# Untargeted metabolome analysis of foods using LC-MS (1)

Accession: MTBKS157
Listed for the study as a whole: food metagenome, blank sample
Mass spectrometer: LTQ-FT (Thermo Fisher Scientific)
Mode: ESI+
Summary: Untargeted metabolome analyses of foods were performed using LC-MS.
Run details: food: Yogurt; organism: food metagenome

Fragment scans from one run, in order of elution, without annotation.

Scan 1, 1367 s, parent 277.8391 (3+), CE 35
mz = np.array([173.069, 201.014, 272.062, 316.423, 317.313, 372.866])
intensity = np.array([0.11, 0.11, 0.17, 1.00, 0.04, 0.02])

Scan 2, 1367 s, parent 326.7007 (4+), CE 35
mz = np.array([270.147, 300.042, 306.981, 311.148, 315.634, 318.261, 374.775, 381.015, 387.078, 392.901])
intensity = np.array([0.10, 0.11, 0.18, 1.00, 0.14, 0.41, 0.16, 0.10, 0.15, 0.40])

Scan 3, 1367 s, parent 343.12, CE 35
mz = np.array([130.051, 157.130, 175.095, 184.946, 203.079, 324.322, 325.036, 325.653, 327.159, 334.735])
intensity = np.array([0.05, 0.09, 0.08, 0.22, 0.11, 0.11, 0.31, 0.05, 1.00, 0.22])

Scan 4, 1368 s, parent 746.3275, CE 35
mz = np.array([388.300, 429.255, 446.237, 481.241, 482.223, 498.241, 499.383, 516.263, 728.382, 729.440])
intensity = np.array([0.06, 0.09, 0.10, 0.07, 0.05, 0.32, 0.56, 1.00, 0.49, 0.05])

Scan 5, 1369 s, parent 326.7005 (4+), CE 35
mz = np.array([306.861, 311.157, 313.749, 315.652, 318.285, 374.849, 380.882, 386.957, 392.906, 461.055])
intensity = np.array([0.18, 1.00, 0.16, 0.17, 0.45, 0.21, 0.16, 0.19, 0.29, 0.13])

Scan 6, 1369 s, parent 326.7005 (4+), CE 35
mz = np.array([306.753, 311.157, 311.992, 315.596, 318.164, 368.797, 374.752, 387.048, 392.807, 396.380])
intensity = np.array([0.24, 1.00, 0.16, 0.11, 0.58, 0.18, 0.13, 0.15, 0.29, 0.14])

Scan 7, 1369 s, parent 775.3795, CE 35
mz = np.array([523.405, 524.456, 531.320, 541.281, 542.304, 559.223, 560.408, 561.194, 757.410, 758.549])
intensity = np.array([0.09, 0.07, 0.07, 0.64, 0.48, 1.00, 0.44, 0.08, 0.08, 0.10])

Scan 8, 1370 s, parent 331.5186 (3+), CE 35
mz = np.array([166.034, 278.384, 310.380, 319.936, 368.826, 373.875, 415.337, 432.515, 439.428, 447.451])
intensity = np.array([0.09, 0.09, 0.46, 0.11, 0.14, 0.63, 0.12, 0.14, 0.08, 1.00])

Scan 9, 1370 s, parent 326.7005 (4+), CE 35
mz = np.array([306.866, 311.188, 318.167, 368.824, 374.784, 380.934, 386.921, 392.852, 396.100, 429.962])
intensity = np.array([0.16, 1.00, 0.75, 0.17, 0.32, 0.17, 0.27, 0.64, 0.22, 0.11])

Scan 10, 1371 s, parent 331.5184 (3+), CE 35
mz = np.array([166.012, 304.325, 310.425, 320.070, 368.743, 373.971, 375.128, 415.553, 432.553, 447.475])
intensity = np.array([0.10, 0.07, 0.38, 0.16, 0.12, 0.66, 0.11, 0.13, 0.18, 1.00])

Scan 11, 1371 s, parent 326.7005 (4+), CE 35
mz = np.array([270.306, 306.821, 311.183, 315.688, 318.297, 368.676, 374.862, 386.891, 392.822, 396.205])
intensity = np.array([0.07, 0.19, 1.00, 0.15, 0.38, 0.08, 0.21, 0.17, 0.26, 0.09])

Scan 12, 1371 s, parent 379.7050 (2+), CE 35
mz = np.array([156.970, 184.917, 287.653, 299.182, 370.960, 460.345, 574.389, 575.434, 611.214, 698.269])
intensity = np.array([0.10, 0.20, 0.17, 0.17, 0.05, 0.39, 1.00, 0.08, 0.04, 0.03])

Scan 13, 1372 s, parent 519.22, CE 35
mz = np.array([225.003, 241.136, 259.224, 277.202, 278.231, 354.194, 372.135, 483.149, 501.110, 509.901])
intensity = np.array([0.13, 0.19, 0.28, 0.56, 0.08, 1.00, 0.37, 0.19, 0.63, 0.10])

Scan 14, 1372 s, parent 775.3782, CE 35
mz = np.array([345.116, 452.148, 514.349, 523.311, 531.413, 540.695, 541.302, 559.263, 561.259, 757.520])
intensity = np.array([0.05, 0.04, 0.05, 0.30, 0.13, 0.05, 0.93, 1.00, 0.20, 0.10])

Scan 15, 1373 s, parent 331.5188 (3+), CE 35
mz = np.array([166.068, 304.356, 310.363, 320.207, 368.740, 373.926, 375.383, 415.470, 432.546, 447.473])
intensity = np.array([0.06, 0.07, 0.40, 0.07, 0.08, 0.61, 0.10, 0.11, 0.14, 1.00])

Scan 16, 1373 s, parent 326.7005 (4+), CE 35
mz = np.array([299.948, 306.859, 311.209, 315.622, 318.226, 368.979, 374.743, 386.961, 392.842, 461.036])
intensity = np.array([0.10, 0.11, 1.00, 0.18, 0.32, 0.15, 0.17, 0.21, 0.28, 0.10])

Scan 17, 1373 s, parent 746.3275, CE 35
mz = np.array([429.403, 447.207, 499.460, 500.443, 516.278, 517.332, 666.305, 728.271, 729.393, 730.234])
intensity = np.array([0.16, 0.05, 0.43, 0.54, 0.59, 1.00, 0.05, 0.20, 0.49, 0.10])

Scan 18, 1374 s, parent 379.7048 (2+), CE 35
mz = np.array([156.911, 185.038, 287.629, 288.242, 299.211, 371.374, 460.340, 461.324, 574.385, 575.453])
intensity = np.array([0.06, 0.21, 0.06, 0.07, 0.11, 0.04, 0.44, 0.11, 1.00, 0.13])

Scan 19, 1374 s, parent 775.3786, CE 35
mz = np.array([452.029, 469.868, 513.250, 523.386, 531.491, 541.304, 559.271, 561.335, 739.204, 757.452])
intensity = np.array([0.03, 0.03, 0.04, 0.16, 0.05, 1.00, 0.99, 0.10, 0.05, 0.09])

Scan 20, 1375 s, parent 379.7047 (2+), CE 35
mz = np.array([157.049, 185.027, 287.714, 299.219, 371.013, 460.355, 574.352, 575.429, 611.319, 698.459])
intensity = np.array([0.12, 0.21, 0.13, 0.18, 0.03, 0.35, 1.00, 0.07, 0.03, 0.03])

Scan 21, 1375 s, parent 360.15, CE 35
mz = np.array([185.175, 213.039, 318.966, 324.885, 330.199, 342.335, 343.039, 348.380, 350.279, 350.899])
intensity = np.array([0.12, 0.64, 0.14, 0.17, 0.08, 0.20, 1.00, 0.17, 0.10, 0.19])

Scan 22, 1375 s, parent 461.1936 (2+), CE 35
mz = np.array([403.425, 412.432, 452.497])
intensity = np.array([0.09, 1.00, 0.03])

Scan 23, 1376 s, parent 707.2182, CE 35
mz = np.array([365.150, 391.199, 506.665, 535.704, 560.153, 657.765, 690.128])
intensity = np.array([1.00, 0.03, 0.03, 0.06, 0.03, 0.04, 0.05])

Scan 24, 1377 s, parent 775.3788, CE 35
mz = np.array([345.213, 490.237, 505.249, 513.411, 523.324, 531.356, 541.334, 559.297, 561.252, 757.358])
intensity = np.array([0.05, 0.06, 0.04, 0.05, 0.18, 0.09, 1.00, 0.91, 0.13, 0.08])

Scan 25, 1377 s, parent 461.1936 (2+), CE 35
mz = np.array([377.782, 403.335, 403.987, 412.404, 452.366, 554.490, 766.536])
intensity = np.array([0.03, 0.06, 0.02, 1.00, 0.05, 0.03, 0.02])

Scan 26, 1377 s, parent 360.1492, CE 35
mz = np.array([180.901, 185.130, 213.069, 253.956, 325.167, 339.071, 342.782])
intensity = np.array([0.02, 0.05, 0.03, 0.02, 0.09, 0.15, 1.00])

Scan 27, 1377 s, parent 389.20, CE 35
mz = np.array([129.937, 146.970, 257.135, 353.121, 371.268, 379.801, 380.417, 381.311])
intensity = np.array([0.03, 0.13, 0.08, 0.05, 1.00, 0.04, 0.03, 0.03])

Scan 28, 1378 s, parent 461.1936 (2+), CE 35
mz = np.array([377.908, 403.441, 412.270, 412.980, 452.209, 554.460, 766.417])
intensity = np.array([0.03, 0.08, 1.00, 0.48, 0.04, 0.04, 0.03])

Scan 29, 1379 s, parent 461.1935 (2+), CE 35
mz = np.array([403.483, 412.458, 452.448, 554.506, 766.414])
intensity = np.array([0.12, 1.00, 0.04, 0.02, 0.02])

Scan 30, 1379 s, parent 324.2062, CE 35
mz = np.array([212.141, 268.170])
intensity = np.array([0.03, 1.00])

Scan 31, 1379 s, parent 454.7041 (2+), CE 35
mz = np.array([402.115, 413.792, 423.226, 437.065, 444.984, 445.845, 505.323, 506.290, 551.363, 743.352])
intensity = np.array([0.13, 0.08, 0.07, 0.20, 0.47, 1.00, 0.18, 0.08, 0.16, 0.12])

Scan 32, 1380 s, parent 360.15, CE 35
mz = np.array([130.081, 148.139, 185.165, 212.993, 279.748, 307.308, 324.919, 338.744, 342.926, 353.711])
intensity = np.array([0.04, 0.08, 0.07, 0.47, 0.06, 0.04, 0.38, 0.06, 1.00, 0.07])

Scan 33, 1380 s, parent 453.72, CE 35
mz = np.array([201.924, 303.148, 384.185, 402.214, 436.042, 438.079, 444.896])
intensity = np.array([0.03, 0.02, 0.19, 0.16, 0.05, 0.02, 1.00])

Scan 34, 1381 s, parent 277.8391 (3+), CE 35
mz = np.array([173.048, 200.938, 271.929, 316.370, 372.772])
intensity = np.array([0.09, 0.11, 0.10, 1.00, 0.02])

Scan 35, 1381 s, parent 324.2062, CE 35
mz = np.array([212.136, 268.254])
intensity = np.array([0.04, 1.00])

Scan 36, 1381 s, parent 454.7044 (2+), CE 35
mz = np.array([384.096, 402.149, 413.930, 436.983, 445.046, 445.831, 505.331, 506.362, 551.391, 743.417])
intensity = np.array([0.14, 0.16, 0.11, 0.23, 0.69, 1.00, 0.25, 0.10, 0.22, 0.18])

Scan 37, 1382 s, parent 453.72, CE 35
mz = np.array([202.251, 303.106, 384.187, 385.207, 402.306, 435.516, 436.448, 444.845, 445.485, 447.836])
intensity = np.array([0.04, 0.04, 0.25, 0.08, 0.26, 0.12, 0.05, 1.00, 0.27, 0.05])

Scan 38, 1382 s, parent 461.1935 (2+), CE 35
mz = np.array([377.914, 403.478, 412.477, 413.375, 452.421, 554.439])
intensity = np.array([0.03, 0.08, 1.00, 0.06, 0.02, 0.03])

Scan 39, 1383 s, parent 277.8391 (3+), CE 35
mz = np.array([173.078, 201.043, 271.921, 316.380, 372.941])
intensity = np.array([0.09, 0.11, 0.15, 1.00, 0.03])

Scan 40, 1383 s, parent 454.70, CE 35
mz = np.array([339.911, 384.111, 402.028, 413.738, 414.396, 423.065, 437.122, 438.281, 445.003, 445.825])
intensity = np.array([0.04, 0.06, 0.06, 0.06, 0.04, 0.07, 0.24, 0.04, 0.36, 1.00])

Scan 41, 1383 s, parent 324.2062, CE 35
mz = np.array([268.177])
intensity = np.array([1.00])

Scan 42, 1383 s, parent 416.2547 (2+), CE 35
mz = np.array([173.160, 316.214, 407.616, 613.433, 614.552, 631.495, 632.575, 685.518, 686.626, 703.479])
intensity = np.array([0.37, 0.19, 0.80, 0.19, 0.44, 1.00, 0.40, 0.49, 0.30, 0.18])

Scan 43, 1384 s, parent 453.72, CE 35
mz = np.array([303.213, 337.243, 344.387, 384.238, 385.335, 402.208, 435.894, 436.819, 444.900])
intensity = np.array([0.04, 0.02, 0.04, 0.16, 0.03, 0.17, 0.10, 0.03, 1.00])

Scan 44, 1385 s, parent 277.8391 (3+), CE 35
mz = np.array([173.070, 200.968, 266.197, 272.012, 316.348])
intensity = np.array([0.08, 0.14, 0.02, 0.17, 1.00])

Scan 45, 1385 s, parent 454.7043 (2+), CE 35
mz = np.array([339.977, 413.713, 423.166, 437.074, 437.854, 445.901, 446.767, 551.337, 552.450, 743.354])
intensity = np.array([0.05, 0.03, 0.08, 0.09, 0.06, 1.00, 0.04, 0.09, 0.03, 0.06])

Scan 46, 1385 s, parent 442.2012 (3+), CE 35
mz = np.array([370.384, 382.343, 388.281, 396.071, 554.930, 564.016, 572.909, 573.582, 581.856, 582.487])
intensity = np.array([0.11, 1.00, 0.23, 0.12, 0.63, 0.57, 0.81, 0.12, 0.79, 0.11])

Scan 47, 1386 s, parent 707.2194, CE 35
mz = np.array([361.273, 365.197, 585.744, 596.763, 628.801, 643.050, 657.517])
intensity = np.array([0.02, 1.00, 0.06, 0.06, 0.10, 0.08, 0.06])

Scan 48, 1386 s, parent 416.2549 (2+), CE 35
mz = np.array([173.036, 394.012, 398.943, 407.670, 613.568, 614.448, 631.483, 632.575, 685.558, 703.664])
intensity = np.array([0.36, 0.15, 0.16, 0.69, 0.29, 0.19, 1.00, 0.37, 0.44, 0.18])

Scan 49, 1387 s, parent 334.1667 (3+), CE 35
mz = np.array([318.701, 319.368, 322.756, 383.524, 391.963, 427.895, 436.647, 448.661, 457.510, 492.365])
intensity = np.array([0.35, 0.27, 0.30, 0.16, 1.00, 0.30, 0.16, 0.13, 0.48, 0.24])

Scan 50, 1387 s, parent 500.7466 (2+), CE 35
mz = np.array([391.990, 491.808, 492.460, 525.360, 636.478, 654.396, 655.345, 782.530, 783.476, 854.503])
intensity = np.array([1.00, 0.38, 0.31, 0.30, 0.29, 0.37, 0.21, 0.62, 0.64, 0.40])

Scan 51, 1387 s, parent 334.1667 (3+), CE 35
mz = np.array([318.694, 319.352, 322.651, 383.165, 391.988, 427.921, 436.830, 457.451, 492.373, 493.111])
intensity = np.array([0.33, 0.29, 0.31, 0.19, 1.00, 0.28, 0.23, 0.44, 0.28, 0.17])

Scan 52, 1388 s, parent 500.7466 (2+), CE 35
mz = np.array([391.959, 427.998, 492.075, 525.351, 636.521, 654.438, 655.432, 782.503, 783.526, 854.487])
intensity = np.array([1.00, 0.19, 0.65, 0.25, 0.27, 0.44, 0.18, 0.43, 0.49, 0.28])

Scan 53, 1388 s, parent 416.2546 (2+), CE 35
mz = np.array([173.100, 398.647, 407.286, 407.920, 613.483, 614.473, 631.547, 632.515, 685.517, 703.584])
intensity = np.array([0.29, 0.19, 0.43, 0.50, 0.20, 0.23, 1.00, 0.26, 0.51, 0.21])

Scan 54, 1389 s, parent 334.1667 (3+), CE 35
mz = np.array([318.899, 322.654, 383.214, 391.979, 427.786, 428.470, 436.947, 448.704, 457.490, 492.500])
intensity = np.array([0.54, 0.27, 0.18, 1.00, 0.19, 0.08, 0.19, 0.10, 0.56, 0.34])

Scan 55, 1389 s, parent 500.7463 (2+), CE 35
mz = np.array([355.252, 391.834, 392.461, 492.150, 525.336, 636.456, 654.397, 782.467, 783.455, 854.469])
intensity = np.array([0.36, 1.00, 0.43, 0.90, 0.40, 0.36, 0.63, 0.62, 0.79, 0.36])

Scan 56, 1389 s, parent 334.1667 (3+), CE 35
mz = np.array([318.871, 319.693, 322.586, 383.334, 391.969, 427.936, 436.740, 457.323, 458.013, 492.503])
intensity = np.array([0.58, 0.15, 0.35, 0.23, 1.00, 0.32, 0.14, 0.43, 0.13, 0.38])

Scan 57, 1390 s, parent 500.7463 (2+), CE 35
mz = np.array([391.985, 427.913, 492.092, 525.351, 636.394, 654.487, 782.566, 783.534, 854.471, 855.570])
intensity = np.array([1.00, 0.24, 0.53, 0.28, 0.27, 0.53, 0.59, 0.62, 0.42, 0.20])

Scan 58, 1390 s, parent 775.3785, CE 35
mz = np.array([490.308, 523.159, 524.460, 531.354, 541.290, 542.345, 559.250, 560.293, 561.323, 757.338])
intensity = np.array([0.12, 0.12, 0.12, 0.08, 0.54, 0.59, 0.72, 1.00, 0.09, 0.09])

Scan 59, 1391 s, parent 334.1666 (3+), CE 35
mz = np.array([191.038, 318.500, 319.117, 322.679, 383.325, 391.949, 427.841, 436.709, 457.488, 492.537])
intensity = np.array([0.09, 0.18, 0.38, 0.37, 0.19, 1.00, 0.16, 0.18, 0.50, 0.35])

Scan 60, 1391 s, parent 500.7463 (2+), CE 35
mz = np.array([383.606, 391.985, 427.974, 492.062, 525.331, 636.459, 654.420, 782.462, 783.467, 854.484])
intensity = np.array([0.24, 1.00, 0.35, 0.65, 0.30, 0.34, 0.68, 0.66, 0.59, 0.41])
